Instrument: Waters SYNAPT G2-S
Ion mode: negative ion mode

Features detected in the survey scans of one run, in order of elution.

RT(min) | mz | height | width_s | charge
10.78 | 405.065 | 3.3e2 | 8 | -
10.78 | 309.174 | 2.9e2 | 21 | -
10.78 | 596.288 | 2.4e2 | 23 | -
10.80 | 333.135 | 1.1e3 | 8 | 1
10.80 | 125.928 | 4.6e2 | 35 | -
10.80 | 353.142 | 4.4e2 | 12 | -
10.83 | 371.162 | 5.2e2 | 7 | -
10.83 | 350.126 | 3.5e2 | 7 | -
10.83 | 178.052 | 2.6e2 | 7 | -
10.83 | 828.580 | 2.4e2 | 12 | -
10.85 | 365.073 | 3.8e2 | 10 | -
10.86 | 206.966 | 2.5e2 | 3 | -
10.88 | 283.137 | 6.0e2 | 11 | -
10.88 | 530.070 | 2.7e2 | 41 | -
10.88 | 295.138 | 2.4e2 | 21 | -
10.90 | 904.578 | 3.1e2 | 8 | -
10.91 | 777.565 | 5.3e2 | 5 | -
10.91 | 309.176 | 3.9e2 | 6 | -
10.95 | 149.994 | 3.1e2 | 9 | -
10.95 | 527.267 | 2.5e2 | 18 | -
10.95 | 283.986 | 2.5e2 | 14 | -
10.97 | 525.036 | 2.6e2 | 16 | -
10.98 | 307.157 | 2.9e2 | 13 | -
11.01 | 571.286 | 2.9e2 | 17 | -
11.03 | 545.316 | 3.0e2 | 10 | -
11.05 | 415.220 | 3.4e2 | 9 | -
11.06 | 109.933 | 4.0e2 | 42 | -
11.08 | 904.572 | 2.6e2 | 15 | -
11.10 | 168.989 | 4.4e2 | 15 | -
11.10 | 187.097 | 2.4e2 | 9 | -
11.11 | 191.950 | 3.1e2 | 28 | -
11.13 | 377.162 | 7.1e2 | 7 | -
11.15 | 319.157 | 3.6e2 | 6 | -
11.15 | 197.949 | 2.4e2 | 6 | -
11.15 | 147.067 | 2.4e2 | 18 | -
11.17 | 279.163 | 3.1e3 | 10 | 1
11.19 | 776.553 | 2.6e2 | 15 | -
11.21 | 299.160 | 3.2e2 | 6 | -
11.23 | 200.985 | 3.1e2 | 8 | -
11.23 | 218.997 | 2.6e2 | 20 | -
11.23 | 158.046 | 2.4e2 | 5 | -
11.26 | 403.166 | 2.6e2 | 13 | -
11.28 | 837.571 | 3.2e2 | 7 | -
11.31 | 365.141 | 7.0e2 | 15 | -
11.31 | 305.967 | 2.4e2 | 8 | -
11.33 | 599.320 | 2.4e2 | 26 | -
11.35 | 421.187 | 6.4e2 | 7 | -
11.35 | 183.011 | 5.2e2 | 13 | -
11.35 | 218.986 | 2.7e2 | 78 | -
11.35 | 301.155 | 2.5e2 | 12 | -
11.38 | 309.151 | 4.9e2 | 6 | -
11.39 | 802.560 | 3.4e2 | 10 | -
11.41 | 168.002 | 3.0e2 | 13 | -
11.43 | 397.333 | 8.2e2 | 7 | -
11.45 | 389.160 | 4.0e2 | 13 | -
11.46 | 595.294 | 2.6e2 | 12 | -
11.48 | 321.174 | 4.3e3 | 13 | 1
11.48 | 397.226 | 3.3e3 | 10 | 1
11.48 | 280.973 | 2.7e2 | 29 | -
11.48 | 180.973 | 2.6e2 | 9 | -
11.50 | 204.980 | 3.0e2 | 33 | -
11.50 | 505.188 | 2.7e2 | 11 | -
11.50 | 178.050 | 2.6e2 | 14 | -
11.51 | 323.189 | 9.1e2 | 9 | 1
11.53 | 489.214 | 7.3e2 | 9 | 1
11.53 | 551.047 | 3.7e2 | 17 | -
11.56 | 411.221 | 4.8e2 | 6 | -
11.56 | 379.152 | 3.6e2 | 7 | -
11.56 | 802.566 | 3.2e2 | 11 | -
11.58 | 361.166 | 1.0e3 | 8 | -
11.58 | 377.141 | 2.6e2 | 7 | -
11.59 | 391.228 | 3.6e2 | 8 | -
11.59 | 200.498 | 3.4e2 | 13 | -
11.59 | 171.958 | 2.5e2 | 18 | -
11.61 | 441.253 | 1.6e3 | 9 | 1
11.61 | 135.970 | 3.1e2 | 12 | -
11.61 | 219.000 | 2.5e2 | 5 | -
11.63 | 485.278 | 9.3e2 | 11 | 1
11.65 | 353.142 | 3.4e2 | 13 | -
11.66 | 416.229 | 3.8e2 | 11 | -
11.66 | 326.189 | 2.6e2 | 5 | -
11.70 | 106.040 | 3.6e2 | 30 | -
11.71 | 529.306 | 7.7e2 | 9 | -
11.71 | 573.331 | 3.8e2 | 10 | -
11.71 | 228.978 | 2.8e2 | 7 | -
11.74 | 391.223 | 4.2e2 | 11 | -
11.74 | 200.993 | 4.0e2 | 15 | -
11.76 | 379.156 | 1.6e3 | 18 | -
11.76 | 367.215 | 6.8e2 | 9 | 1
11.76 | 395.128 | 3.3e2 | 20 | -
11.76 | 369.128 | 3.1e2 | 7 | -
11.78 | 367.217 | 5.4e2 | 12 | 1
11.78 | 595.289 | 3.3e2 | 35 | -
11.78 | 465.304 | 3.0e2 | 8 | -
11.79 | 183.011 | 9.3e2 | 16 | -
11.79 | 417.183 | 4.7e2 | 21 | -
11.79 | 283.988 | 3.3e2 | 8 | -
11.81 | 322.047 | 2.8e2 | 4 | -
11.85 | 380.159 | 3.5e2 | 22 | -
11.85 | 326.185 | 3.3e2 | 6 | -
11.88 | 433.235 | 2.6e2 | 42 | -
11.90 | 640.626 | 2.5e2 | 12 | -
11.94 | 411.243 | 4.8e2 | 8 | -
11.94 | 218.996 | 3.2e2 | 22 | -
11.96 | 405.191 | 4.1e2 | 9 | -
11.98 | 321.211 | 3.7e2 | 18 | -
11.99 | 307.195 | 1.2e3 | 16 | -
11.99 | 415.226 | 1.0e3 | 61 | -
11.99 | 484.277 | 2.4e2 | 15 | -
12.06 | 131.036 | 3.5e2 | 16 | -
12.08 | 455.268 | 3.0e2 | 12 | -
12.11 | 695.548 | 4.8e2 | 6 | -
12.11 | 135.972 | 3.2e2 | 13 | -
12.11 | 356.160 | 2.8e2 | 30 | -
12.11 | 283.988 | 2.6e2 | 15 | -
12.13 | 187.098 | 3.6e2 | 14 | -
12.13 | 441.253 | 3.2e2 | 13 | -
12.14 | 151.012 | 4.0e2 | 28 | -
12.16 | 205.013 | 4.7e2 | 7 | -
12.21 | 321.207 | 2.5e2 | 10 | -
12.26 | 381.232 | 2.8e3 | 11 | 1
12.26 | 178.050 | 2.5e2 | 11 | -
12.29 | 394.174 | 2.6e2 | 18 | -
12.31 | 200.994 | 5.3e2 | 18 | -
12.34 | 393.172 | 9.5e2 | 21 | -
12.38 | 205.979 | 2.5e2 | 5 | -
12.39 | 431.198 | 3.3e2 | 20 | -
12.41 | 218.997 | 3.3e2 | 11 | -
12.45 | 320.036 | 4.5e2 | 13 | -
12.45 | 224.002 | 2.8e2 | 9 | -
12.47 | 425.257 | 1.1e3 | 14 | 1
12.47 | 200.992 | 5.7e2 | 10 | -
12.47 | 351.221 | 3.4e2 | 13 | -
12.49 | 483.273 | 7.2e2 | 83 | -
12.49 | 531.063 | 2.7e2 | 11 | -
12.51 | 120.056 | 3.7e2 | 34 | -
12.53 | 321.210 | 1.7e3 | 14 | 1
12.53 | 124.944 | 2.9e2 | 11 | -
12.53 | 322.044 | 2.6e2 | 8 | -
12.54 | 205.965 | 2.7e2 | 7 | -
12.58 | 425.363 | 8.4e2 | 4 | -
12.63 | 551.046 | 4.9e2 | 28 | -
12.63 | 530.071 | 3.6e2 | 8 | -
12.63 | 106.040 | 3.6e2 | 22 | -
12.63 | 349.205 | 3.4e2 | 16 | -
12.66 | 103.014 | 2.5e2 | 20 | -
12.67 | 469.284 | 4.4e2 | 11 | -
12.73 | 353.142 | 4.2e2 | 7 | -
12.73 | 215.991 | 2.7e2 | 12 | -
12.76 | 362.237 | 3.4e2 | 18 | -
12.78 | 168.002 | 3.4e2 | 9 | -
12.78 | 206.986 | 2.7e2 | 12 | -
12.79 | 530.067 | 3.1e2 | 18 | -
12.81 | 836.583 | 3.0e2 | 21 | -
12.81 | 513.310 | 2.8e2 | 15 | -
12.81 | 341.144 | 2.4e2 | 12 | -
12.86 | 130.041 | 5.5e2 | 17 | -
12.87 | 335.223 | 3.1e2 | 16 | -
12.89 | 438.980 | 3.5e2 | 22 | -
12.89 | 283.986 | 3.3e2 | 21 | -
12.89 | 335.229 | 3.0e2 | 13 | -
12.93 | 267.144 | 2.5e2 | 10 | -
12.93 | 206.987 | 2.4e2 | 9 | -
12.94 | 407.188 | 3.1e2 | 17 | -
12.98 | 423.990 | 3.2e2 | 7 | -
12.98 | 440.963 | 2.4e2 | 14 | -
13.00 | 340.203 | 9.9e2 | 11 | -
13.02 | 341.196 | 4.0e2 | 6 | -
13.02 | 423.980 | 2.4e2 | 10 | -
13.08 | 439.380 | 4.3e2 | 6 | -
13.08 | 147.067 | 3.1e2 | 17 | -
13.08 | 341.204 | 2.9e2 | 7 | -
13.13 | 125.928 | 2.8e2 | 17 | -
13.14 | 365.238 | 3.6e2 | 16 | -
13.16 | 481.427 | 3.1e2 | 8 | -
13.16 | 187.098 | 3.1e2 | 22 | -
13.18 | 189.039 | 7.2e2 | 78 | -
13.21 | 353.143 | 3.1e2 | 16 | -
13.21 | 381.174 | 2.5e2 | 21 | -
13.22 | 484.276 | 3.0e2 | 5 | -
13.22 | 157.051 | 2.9e2 | 28 | -
13.22 | 205.013 | 2.7e2 | 22 | -
13.24 | 337.206 | 3.3e2 | 16 | -
13.26 | 168.002 | 2.7e2 | 10 | -
13.28 | 279.163 | 2.8e2 | 11 | -
13.28 | 120.056 | 2.4e2 | 24 | -
13.28 | 145.051 | 2.4e2 | 17 | -
13.29 | 205.965 | 6.0e2 | 5 | -
13.29 | 224.002 | 5.5e2 | 6 | -
13.29 | 168.989 | 4.0e2 | 6 | -
13.29 | 218.986 | 3.2e2 | 6 | -
13.31 | 199.007 | 4.5e3 | 3 | -
13.31 | 349.002 | 4.3e3 | 3 | -
13.31 | 215.001 | 3.8e3 | 3 | -
13.31 | 215.991 | 3.4e3 | 4 | -
13.31 | 166.000 | 3.4e3 | 4 | -
13.31 | 454.953 | 3.0e3 | 3 | -
13.31 | 268.038 | 2.7e3 | 3 | -
13.31 | 121.029 | 2.7e3 | 3 | -
13.31 | 335.022 | 2.7e3 | 3 | -
13.31 | 351.055 | 2.3e3 | 3 | -
13.31 | 218.997 | 2.3e3 | 4 | -
13.31 | 258.992 | 2.3e3 | 5 | -
13.31 | 333.007 | 2.3e3 | 3 | -
13.31 | 454.973 | 2.2e3 | 3 | -
13.31 | 228.009 | 2.1e3 | 4 | -
13.31 | 377.070 | 2.0e3 | 3 | -
13.31 | 269.045 | 1.9e3 | 3 | -
13.31 | 336.030 | 1.9e3 | 3 | -
13.31 | 367.013 | 1.8e3 | 3 | -
13.31 | 416.995 | 1.8e3 | 3 | -
13.31 | 201.994 | 1.7e3 | 3 | -
13.31 | 252.043 | 1.6e3 | 3 | -
13.31 | 183.003 | 1.4e3 | 3 | -
13.31 | 167.008 | 1.4e3 | 3 | -
13.31 | 364.996 | 1.2e3 | 4 | -
13.31 | 116.928 | 1.2e3 | 15 | -
13.31 | 551.048 | 1.2e3 | 5 | 1
13.31 | 436.963 | 1.2e3 | 3 | -
13.31 | 479.009 | 1.1e3 | 3 | -
13.31 | 450.942 | 1.1e3 | 3 | -
13.31 | 452.994 | 1.0e3 | 3 | -
13.31 | 222.981 | 9.1e2 | 4 | -
13.31 | 223.989 | 8.9e2 | 5 | -
13.31 | 351.017 | 8.8e2 | 3 | -
13.31 | 393.065 | 8.3e2 | 4 | -
13.31 | 352.025 | 7.8e2 | 3 | -
13.31 | 283.987 | 7.6e2 | 4 | -
13.31 | 273.076 | 7.6e2 | 3 | -
13.31 | 426.979 | 7.5e2 | 3 | -
13.31 | 280.974 | 7.3e2 | 5 | -
13.31 | 365.072 | 6.9e2 | 3 | -
13.31 | 248.972 | 6.3e2 | 6 | -
13.31 | 228.980 | 6.2e2 | 9 | -
13.31 | 395.007 | 5.8e2 | 3 | -
13.31 | 135.971 | 5.7e2 | 5 | -
13.31 | 137.024 | 5.6e2 | 5 | -
13.31 | 149.995 | 5.2e2 | 5 | -
13.31 | 188.986 | 5.0e2 | 3 | -
13.31 | 218.012 | 4.9e2 | 4 | -
13.31 | 506.947 | 3.9e2 | 5 | -
13.31 | 538.882 | 3.8e2 | 4 | -
13.31 | 525.034 | 3.0e2 | 3 | -
13.31 | 372.979 | 2.5e2 | 6 | -
13.33 | 595.290 | 1.9e3 | 6 | 1
13.33 | 306.920 | 1.1e3 | 3 | -
13.33 | 204.030 | 9.5e2 | 3 | -
13.33 | 305.971 | 8.3e2 | 3 | -
13.33 | 213.014 | 2.5e2 | 8 | -
13.34 | 571.289 | 7.8e2 | 8 | -
13.34 | 171.957 | 5.3e2 | 4 | -
13.36 | 791.387 | 3.5e2 | 7 | -
13.39 | 130.966 | 3.9e3 | 10 | -
13.39 | 322.886 | 2.5e3 | 4 | -
13.39 | 146.961 | 1.4e3 | 9 | -
13.39 | 232.891 | 1.1e3 | 4 | -
13.39 | 433.236 | 4.1e2 | 12 | -
13.41 | 212.983 | 3.9e2 | 15 | -
13.41 | 102.971 | 3.1e2 | 7 | -
13.42 | 955.454 | 6.8e2 | 10 | 1
13.44 | 310.870 | 6.7e2 | 11 | -
13.44 | 164.927 | 5.4e2 | 11 | -
13.44 | 500.226 | 4.0e2 | 7 | -
13.44 | 294.885 | 3.3e2 | 6 | -
13.48 | 116.928 | 7.2e2 | 9 | -
13.49 | 529.066 | 3.0e3 | 9 | 1
13.49 | 320.036 | 5.2e2 | 11 | -
13.49 | 551.047 | 3.6e2 | 7 | -
13.49 | 525.034 | 3.4e2 | 8 | -
13.51 | 200.986 | 4.6e2 | 10 | -
13.51 | 438.956 | 4.1e2 | 6 | -
13.51 | 353.034 | 3.1e2 | 12 | -
13.51 | 213.975 | 2.6e2 | 7 | -
13.53 | 321.044 | 2.6e3 | 7 | 1
13.53 | 200.996 | 1.4e3 | 7 | -
13.53 | 422.983 | 1.1e3 | 7 | -
13.53 | 401.000 | 7.3e2 | 7 | -
13.53 | 248.900 | 5.8e2 | 11 | -
13.53 | 160.018 | 4.9e2 | 7 | -
13.53 | 258.991 | 4.5e2 | 12 | -
13.53 | 215.001 | 3.8e2 | 7 | -
13.53 | 199.007 | 3.6e2 | 6 | -
13.53 | 204.030 | 3.0e2 | 6 | -
13.53 | 226.917 | 2.6e2 | 19 | -
13.53 | 484.955 | 2.5e2 | 9 | -
13.54 | 207.993 | 4.6e2 | 8 | -
13.54 | 170.884 | 3.1e2 | 9 | -
13.57 | 411.978 | 1.4e3 | 16 | 1
13.57 | 160.842 | 8.3e2 | 6 | -
13.57 | 162.839 | 8.1e2 | 6 | -
13.57 | 186.856 | 7.6e2 | 8 | -
13.57 | 208.897 | 3.6e2 | 7 | -
13.57 | 188.852 | 2.8e2 | 13 | -
13.59 | 180.899 | 4.5e2 | 6 | -
13.59 | 136.910 | 2.7e2 | 9 | -
13.61 | 340.836 | 6.9e2 | 16 | -
13.61 | 182.921 | 5.0e2 | 11 | -
13.61 | 188.856 | 3.3e2 | 7 | -
13.62 | 194.905 | 8.1e2 | 18 | -
13.62 | 180.923 | 5.5e2 | 16 | -
13.62 | 234.912 | 4.4e2 | 18 | -
13.62 | 262.858 | 3.8e2 | 14 | -
13.62 | 276.896 | 3.8e2 | 15 | -
13.62 | 184.965 | 2.6e2 | 11 | -
13.64 | 320.886 | 1.2e3 | 13 | -
13.64 | 148.899 | 3.2e2 | 11 | -
13.66 | 146.938 | 1.4e3 | 15 | -
13.66 | 150.915 | 7.0e2 | 16 | -
13.66 | 228.955 | 4.7e2 | 11 | -
13.66 | 482.790 | 2.7e2 | 8 | -
13.68 | 190.928 | 2.0e3 | 12 | 1
13.68 | 336.859 | 1.2e3 | 11 | 1
13.68 | 228.979 | 1.0e3 | 20 | -
13.68 | 166.910 | 4.3e2 | 16 | -
13.68 | 466.817 | 4.2e2 | 10 | -
13.68 | 240.911 | 3.6e2 | 10 | -
13.68 | 472.776 | 2.5e2 | 10 | -
13.69 | 102.948 | 1.0e3 | 16 | -
13.69 | 298.825 | 9.2e2 | 16 | -
13.69 | 230.977 | 4.7e2 | 19 | -
13.71 | 154.890 | 3.3e2 | 11 | -
13.71 | 163.887 | 3.2e2 | 6 | -
13.71 | 250.840 | 3.1e2 | 24 | -
13.71 | 346.790 | 3.0e2 | 9 | -
13.71 | 414.747 | 2.7e2 | 13 | -
13.73 | 342.815 | 1.8e3 | 14 | -
13.73 | 326.843 | 7.4e2 | 17 | -
13.73 | 344.815 | 3.8e2 | 9 | -
13.73 | 346.793 | 3.7e2 | 14 | -
13.73 | 338.861 | 2.9e2 | 11 | -
13.73 | 343.917 | 2.8e2 | 16 | -
13.73 | 410.802 | 2.7e2 | 16 | -
13.73 | 180.972 | 2.6e2 | 10 | -
13.73 | 408.789 | 2.4e2 | 11 | -
13.76 | 348.771 | 8.5e2 | 13 | -
13.76 | 282.852 | 4.2e2 | 9 | -
13.76 | 232.873 | 4.1e2 | 5 | -
13.76 | 562.690 | 3.3e2 | 13 | -
13.76 | 631.181 | 2.8e2 | 5 | -
13.77 | 168.890 | 2.5e3 | 25 | 1
13.77 | 264.872 | 5.8e2 | 21 | -
13.77 | 307.856 | 4.8e2 | 14 | -
13.77 | 294.829 | 3.2e2 | 11 | -
13.77 | 193.898 | 2.9e2 | 14 | -
13.77 | 494.703 | 2.7e2 | 10 | -
13.77 | 166.894 | 2.6e2 | 17 | -
13.79 | 196.885 | 2.7e3 | 23 | 1
13.79 | 332.799 | 6.9e2 | 18 | -
13.79 | 416.758 | 5.0e2 | 14 | -
13.79 | 150.899 | 3.3e2 | 17 | -
13.79 | 263.866 | 3.3e2 | 15 | -
13.81 | 320.778 | 4.5e2 | 11 | -
13.81 | 310.872 | 3.1e2 | 11 | -
13.81 | 252.844 | 2.4e2 | 32 | -
13.82 | 250.845 | 6.1e2 | 32 | -
13.82 | 400.734 | 5.2e2 | 13 | -
13.82 | 400.787 | 3.5e2 | 13 | -
13.84 | 272.827 | 6.0e2 | 22 | -
13.84 | 416.762 | 5.5e2 | 20 | -
13.84 | 170.890 | 4.0e2 | 23 | -
13.84 | 304.781 | 3.3e2 | 12 | -
13.84 | 246.868 | 3.2e2 | 9 | -
13.84 | 338.817 | 2.8e2 | 15 | -
13.84 | 422.715 | 2.7e2 | 18 | -
13.84 | 243.844 | 2.6e2 | 19 | -
13.86 | 241.883 | 8.6e2 | 30 | -
13.86 | 268.834 | 2.7e2 | 17 | -
13.86 | 151.886 | 2.7e2 | 10 | -
13.88 | 377.795 | 2.6e2 | 6 | -
13.89 | 270.829 | 2.8e3 | 28 | 1
13.89 | 145.930 | 6.5e2 | 30 | -
13.89 | 248.900 | 4.5e2 | 23 | -
13.91 | 248.847 | 2.7e3 | 27 | -
13.91 | 393.769 | 3.5e2 | 11 | -
13.94 | 197.892 | 6.8e2 | 16 | -
13.94 | 348.813 | 6.3e2 | 7 | -
13.94 | 367.787 | 5.3e2 | 7 | -
13.94 | 384.761 | 4.2e2 | 28 | -
13.94 | 286.802 | 3.7e2 | 18 | -
13.94 | 246.852 | 3.0e2 | 12 | -
13.94 | 498.701 | 2.9e2 | 10 | -
13.94 | 316.826 | 2.8e2 | 10 | -
13.94 | 235.925 | 2.6e2 | 21 | -
13.94 | 194.890 | 2.5e2 | 25 | -
13.96 | 370.794 | 2.7e2 | 15 | -
13.97 | 389.768 | 4.6e2 | 10 | -
13.97 | 466.766 | 3.0e2 | 13 | -
13.97 | 271.830 | 3.0e2 | 5 | -
13.97 | 520.681 | 2.6e2 | 23 | -
14.01 | 315.827 | 4.3e2 | 22 | -
14.01 | 153.902 | 2.8e2 | 21 | -
14.01 | 274.824 | 2.6e2 | 12 | -
14.02 | 170.886 | 2.6e2 | 14 | -
14.02 | 153.904 | 2.5e2 | 16 | -
14.04 | 249.835 | 4.4e2 | 13 | -
14.06 | 345.808 | 7.8e2 | 15 | -
14.06 | 466.761 | 3.4e2 | 5 | -
14.08 | 368.797 | 9.5e2 | 18 | -
14.09 | 346.815 | 1.7e3 | 25 | -
14.09 | 167.882 | 3.3e2 | 16 | -
